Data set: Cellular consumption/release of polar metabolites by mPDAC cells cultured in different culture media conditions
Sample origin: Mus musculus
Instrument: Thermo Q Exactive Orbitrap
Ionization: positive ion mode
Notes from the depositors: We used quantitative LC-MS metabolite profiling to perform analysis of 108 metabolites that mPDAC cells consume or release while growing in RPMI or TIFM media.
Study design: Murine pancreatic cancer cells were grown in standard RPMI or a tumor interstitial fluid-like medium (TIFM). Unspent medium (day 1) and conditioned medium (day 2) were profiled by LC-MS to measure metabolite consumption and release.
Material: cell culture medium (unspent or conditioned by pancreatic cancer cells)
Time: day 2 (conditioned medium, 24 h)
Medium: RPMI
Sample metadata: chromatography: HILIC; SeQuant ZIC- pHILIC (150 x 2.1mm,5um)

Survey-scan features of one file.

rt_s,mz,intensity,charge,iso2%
346,149.083,8.4e4,-,-
346,296.124,5.1e4,-,-
347,230.139,5.1e5,1,-
347,248.150,2.4e5,-,-
347,174.149,7.5e4,-,-
347,168.946,7.1e4,-,-
347,338.119,6.7e4,-,-
347,191.165,6.1e4,-,-
347,120.066,5.3e4,-,-
348,189.089,2.2e5,-,-
348,294.178,1.2e5,-,-
348,398.129,8.9e4,-,-
348,317.141,7.2e4,-,-
348,386.328,6.4e4,-,-
348,214.144,5.8e4,-,-
348,332.150,5.1e4,-,-
349,294.173,3.0e5,-,-
349,294.169,2.6e5,-,-
349,181.100,7.2e4,-,-
349,209.202,5.5e4,-,-
351,307.142,2.9e5,-,-
351,372.133,9.7e4,-,-
351,934.499,8.1e4,-,-
351,865.307,6.2e4,-,-
351,234.134,6.0e4,-,-
351,188.480,4.7e4,-,-
352,142.068,2.5e5,-,-
352,212.104,1.1e5,-,-
352,455.189,8.6e4,-,-
353,130.098,2.7e5,-,-
353,132.066,2.6e5,-,-
353,142.057,2.5e5,-,-
353,400.888,1.5e5,-,-
353,262.129,9.1e4,-,-
353,512.417,7.0e4,-,-
353,136.097,6.2e4,-,-
353,144.928,6.1e4,-,-
353,215.103,5.8e4,-,-
353,216.124,5.7e4,-,-
353,156.139,5.6e4,-,-
353,240.110,5.2e4,-,-
354,143.060,5.4e5,-,-
354,183.090,4.5e5,-,-
354,159.090,4.5e5,-,-
354,369.154,3.0e5,-,-
354,180.019,2.9e5,-,-
354,187.121,1.5e5,-,-
354,305.100,8.6e4,-,-
354,364.343,5.9e4,-,-
354,339.187,5.3e4,-,-
354,287.221,4.7e4,-,-
355,141.060,3.5e5,-,-
355,150.113,2.8e5,-,-
355,159.028,9.3e4,-,-
355,250.080,6.6e4,-,-
355,360.180,6.5e4,-,-
355,180.124,5.4e4,-,-
355,312.169,4.9e4,-,-
357,280.140,5.1e5,1,-
357,202.095,7.0e4,-,-
357,388.343,6.5e4,-,-
357,162.097,6.3e4,-,-
357,141.066,5.9e4,-,-
358,424.050,9.9e4,-,-
358,167.082,8.5e4,-,-
358,145.986,5.0e4,-,-
359,198.113,9.8e4,-,-
359,388.255,5.3e4,-,-
360,247.140,5.9e4,-,-
360,186.113,5.3e4,-,-
360,311.315,5.1e4,-,-
361,195.135,4.4e5,-,-
361,268.141,1.6e5,-,-
361,638.170,1.2e5,-,-
361,256.176,8.4e4,-,-
363,102.066,4.8e5,-,-
363,398.375,3.5e5,1,-
363,214.144,5.7e4,-,-
363,226.108,4.8e4,-,-
364,132.112,6.4e5,-,-
364,142.134,1.2e5,-,-
364,274.155,8.1e4,-,-
364,340.349,8.0e4,-,-
364,94.340,6.4e4,-,-
365,144.102,4.9e5,-,-
365,201.160,3.9e5,-,-
365,194.103,7.8e4,-,-
366,209.093,6.0e5,-,-
366,132.094,5.9e5,-,-
366,195.088,2.3e5,-,-
366,185.129,2.2e5,-,-
366,129.066,1.8e5,-,-
366,662.507,1.8e5,-,-
366,200.165,1.6e5,-,-
366,514.313,1.5e5,-,-
366,294.447,1.5e5,-,-
366,222.118,1.4e5,-,-
366,259.191,1.2e5,-,-
366,668.195,1.0e5,-,-
366,188.129,1.0e5,-,-
366,90.458,8.3e4,-,-
366,798.695,8.1e4,-,-
366,227.561,7.4e4,-,-
366,115.990,7.1e4,-,-
367,202.099,4.5e5,-,-
367,218.123,3.0e5,-,-
367,258.109,2.7e5,-,-
367,155.091,2.6e5,-,-
367,865.324,2.0e5,-,-
367,175.120,1.8e5,-,-
367,440.385,1.8e5,-,-
367,75.032,1.7e5,-,-
367,341.034,1.6e5,-,-
367,667.146,1.4e5,-,-
367,408.369,1.1e5,-,-
367,300.278,1.1e5,-,-
367,81.562,1.1e5,-,-
367,464.281,1.0e5,-,-
367,271.362,1.0e5,-,-
367,340.673,9.8e4,-,-
367,303.229,9.6e4,-,-
367,109.809,9.5e4,-,-
367,96.145,9.1e4,-,-
367,130.864,9.1e4,-,-
367,86.032,8.9e4,-,-
367,98.002,7.9e4,-,-
367,237.907,7.2e4,-,-
367,72.399,6.7e4,-,-
367,71.510,6.2e4,-,-
368,469.437,5.8e5,1,-
368,553.892,2.0e5,-,-
368,159.542,1.8e5,-,-
368,145.098,1.7e5,-,-
368,238.181,1.6e5,-,-
368,424.008,1.6e5,-,-
368,126.066,1.6e5,-,-
368,115.059,1.5e5,-,-
368,250.888,1.5e5,-,-
368,522.380,1.4e5,-,-
368,213.124,1.3e5,-,-
368,245.195,1.2e5,-,-
368,137.119,1.2e5,-,-
368,200.129,1.1e5,-,-
368,108.151,1.1e5,-,-
368,320.607,1.0e5,-,-
368,104.427,9.5e4,-,-
368,341.049,8.8e4,-,-
368,98.813,8.4e4,-,-
368,73.917,7.8e4,-,-
368,74.227,7.7e4,-,-
368,608.141,7.1e4,-,-
368,74.229,7.0e4,-,-
368,75.486,7.0e4,-,-
368,74.218,6.8e4,-,-
368,81.207,6.8e4,-,-
370,228.124,2.3e5,-,-
370,350.419,1.7e5,-,-
370,159.599,1.7e5,-,-
370,133.073,1.6e5,-,-
370,424.001,1.5e5,-,-
370,668.666,1.5e5,-,-
370,168.069,1.4e5,-,-
370,188.445,1.4e5,-,-
370,221.040,1.4e5,-,-
370,92.483,1.4e5,-,-
370,517.422,1.3e5,-,-
370,469.815,1.3e5,-,-
370,188.477,1.2e5,-,-
370,753.779,1.2e5,-,-
370,329.143,1.2e5,-,-
370,85.204,1.2e5,-,-
370,416.216,1.2e5,-,-
370,136.105,1.2e5,-,-
370,256.780,1.2e5,-,-
370,312.402,1.1e5,-,-
370,506.435,1.1e5,-,-
370,211.764,1.1e5,-,-
370,107.608,1.1e5,-,-
370,232.649,1.0e5,-,-
370,395.815,1.0e5,-,-
370,165.625,1.0e5,-,-
370,106.000,9.7e4,-,-
370,99.431,9.6e4,-,-
370,74.222,8.8e4,-,-
370,85.206,7.5e4,-,-
370,80.151,7.1e4,-,-
371,176.066,4.1e5,-,-
371,132.062,3.4e5,-,-
371,425.302,2.4e5,-,-
371,865.299,1.9e5,-,-
371,306.182,1.9e5,-,-
371,523.461,1.7e5,-,-
371,263.197,1.6e5,-,-
371,546.308,1.3e5,-,-
371,224.303,1.3e5,-,-
371,271.407,1.3e5,-,-
371,216.327,1.3e5,-,-
371,341.043,1.2e5,-,-
371,119.329,1.1e5,-,-
371,117.451,1.1e5,-,-
371,94.785,1.1e5,-,-
371,115.993,1.1e5,-,-
371,88.810,1.1e5,-,-
371,93.019,1.1e5,-,-
371,464.255,1.1e5,-,-
371,192.273,1.1e5,-,-
371,240.171,1.1e5,-,-
371,97.533,1.0e5,-,-
371,158.611,1.0e5,-,-
371,437.017,1.0e5,-,-
371,454.006,1.0e5,-,-
371,119.072,9.8e4,-,-
371,86.420,9.2e4,-,-
371,176.483,9.2e4,-,-
371,115.969,8.2e4,-,-
371,85.261,8.0e4,-,-
371,79.115,7.8e4,-,-
371,85.234,7.6e4,-,-
371,261.067,7.4e4,-,-
371,340.858,7.3e4,-,-
371,74.211,6.9e4,-,-
371,73.610,6.8e4,-,-
372,132.141,4.2e5,-,-
372,216.059,1.9e5,-,-
372,383.219,1.7e5,-,-
372,215.095,1.7e5,-,-
372,159.481,1.5e5,-,-
372,196.081,1.4e5,-,-
372,119.963,1.4e5,-,-
372,192.066,1.4e5,-,-
372,206.255,1.3e5,-,-
372,315.159,1.3e5,-,-
372,170.129,1.1e5,-,-
372,468.391,1.1e5,-,-
372,162.562,1.0e5,-,-
372,98.828,1.0e5,-,-
372,174.088,9.8e4,-,-
372,264.160,8.5e4,-,-
372,98.799,8.3e4,-,-
372,87.094,7.4e4,-,-
372,74.205,6.8e4,-,-
373,132.119,5.9e5,-,-
373,132.114,5.1e5,-,-
373,132.124,5.0e5,-,-
373,132.084,4.5e5,-,-
373,193.134,3.2e5,-,-
373,203.103,3.0e5,-,-
373,638.166,2.5e5,-,-
373,444.271,2.0e5,-,-
373,586.855,1.4e5,-,-
373,238.156,1.3e5,-,-
373,250.891,1.2e5,-,-
373,92.482,1.2e5,-,-
373,87.603,7.1e4,-,-
374,164.092,2.5e5,-,-
374,384.323,2.4e5,-,-
374,112.087,1.8e5,-,-
374,146.082,1.7e5,-,-
374,73.029,9.3e4,-,-
374,260.088,8.9e4,-,-
374,187.108,8.6e4,-,-
374,256.175,7.0e4,-,-
374,121.251,7.0e4,-,-
375,237.137,4.5e5,-,-
375,212.129,1.1e5,-,-
375,212.150,1.0e5,-,-
375,279.160,8.2e4,-,-
377,152.074,1.8e5,-,-
377,246.243,1.4e5,-,-
377,340.999,5.7e4,-,-
378,172.054,6.7e5,-,-
378,161.097,1.2e5,-,-
378,130.061,5.5e4,-,-
379,289.119,4.4e5,1,-
379,191.104,1.8e5,-,-
379,148.071,1.3e5,-,-
379,361.083,1.2e5,-,-
379,134.082,1.1e5,-,-
379,115.123,8.0e4,-,-
379,147.081,7.8e4,-,-
379,330.203,6.7e4,-,-
380,162.106,1.7e5,-,-
380,224.125,9.7e4,-,-
380,140.119,7.1e4,-,-
380,145.986,6.6e4,-,-
380,419.317,6.0e4,-,-
380,302.148,5.9e4,-,-
380,192.139,4.9e4,-,-
381,190.050,6.8e4,-,-
381,278.249,6.1e4,-,-
383,238.200,9.1e4,-,-
383,151.087,5.5e4,-,-
384,136.043,1.3e5,-,-
384,139.018,8.5e4,-,-
384,192.945,6.9e4,-,-
384,104.075,6.5e4,-,-
384,136.097,6.1e4,-,-
384,186.113,6.1e4,-,-
385,130.050,7.1e4,-,-
385,89.071,6.7e4,-,-
385,162.097,6.2e4,-,-
386,342.203,1.5e5,-,-
386,210.113,1.3e5,-,-
386,164.067,9.7e4,-,-
386,139.051,9.4e4,-,-
386,159.113,6.9e4,-,-
386,403.917,6.5e4,-,-
386,202.108,6.4e4,-,-
386,322.911,5.9e4,-,-
387,135.067,6.4e5,-,-
387,213.154,3.2e5,-,-
387,169.098,1.5e5,-,-
387,219.135,7.4e4,-,-
387,183.113,6.2e4,-,-
387,211.170,6.2e4,-,-
389,355.369,5.2e5,-,-
389,199.181,4.6e5,-,-
389,166.090,3.2e5,-,-
389,354.337,2.1e5,-,-
389,310.238,8.9e4,-,-
389,517.422,8.9e4,-,-
389,76.076,8.1e4,-,-
390,162.077,5.7e5,-,-
390,150.067,2.4e5,-,-
391,214.100,2.9e5,-,-
391,232.140,2.7e5,-,-
391,130.087,2.3e5,-,-
391,154.045,1.6e5,-,-
391,85.205,1.2e5,-,-
391,188.480,9.8e4,-,-
392,132.085,6.6e5,-,-
392,132.081,5.4e5,-,-
392,176.066,3.8e5,-,-
392,210.080,2.7e5,-,-
392,221.093,2.4e5,-,-
392,192.160,1.6e5,-,-
392,553.898,1.5e5,-,-
392,522.380,1.4e5,-,-
392,90.092,1.3e5,-,-
392,168.070,1.2e5,-,-
392,546.308,1.2e5,-,-
392,199.108,1.2e5,-,-
393,315.159,2.5e5,-,-
393,168.139,2.5e5,-,-
393,332.186,2.1e5,-,-
393,865.317,2.1e5,-,-
393,244.118,1.6e5,-,-
393,192.272,1.5e5,-,-
393,158.611,1.4e5,-,-
393,245.186,1.4e5,-,-
393,104.427,1.4e5,-,-
393,74.228,1.2e5,-,-
393,74.212,1.2e5,-,-
393,93.019,1.2e5,-,-
393,89.217,1.2e5,-,-
393,173.116,1.1e5,-,-
393,103.912,1.0e5,-,-
393,98.835,9.0e4,-,-
394,469.437,5.1e5,1,-
394,184.064,3.3e5,-,-
394,425.302,2.5e5,-,-
394,228.124,2.3e5,-,-
394,172.097,2.2e5,-,-
394,257.170,2.0e5,-,-
394,262.144,2.0e5,-,-
394,294.445,1.8e5,-,-
394,119.328,1.6e5,-,-
394,107.608,1.5e5,-,-
394,250.891,1.4e5,-,-
394,136.105,1.4e5,-,-
394,213.160,1.4e5,-,-
394,329.141,1.4e5,-,-
394,271.362,1.3e5,-,-
394,179.950,1.3e5,-,-
394,320.607,1.2e5,-,-
394,184.731,1.2e5,-,-
394,201.665,1.0e5,-,-
396,186.169,4.3e5,-,-
396,523.465,2.4e5,-,-
396,159.598,2.3e5,-,-
396,865.303,2.3e5,-,-
396,444.271,2.1e5,-,-
396,350.418,1.9e5,-,-
396,586.863,1.9e5,-,-
396,424.001,1.9e5,-,-
396,469.810,1.9e5,-,-
396,341.051,1.8e5,-,-
396,360.175,1.6e5,-,-
396,119.963,1.5e5,-,-
396,188.445,1.4e5,-,-
396,325.180,1.4e5,-,-
396,197.556,1.4e5,-,-
396,75.032,1.4e5,-,-
396,92.483,1.4e5,-,-
396,98.816,1.4e5,-,-
396,356.372,1.4e5,-,-
396,232.648,1.3e5,-,-
396,155.107,1.3e5,-,-
396,312.403,1.3e5,-,-
396,88.810,1.2e5,-,-
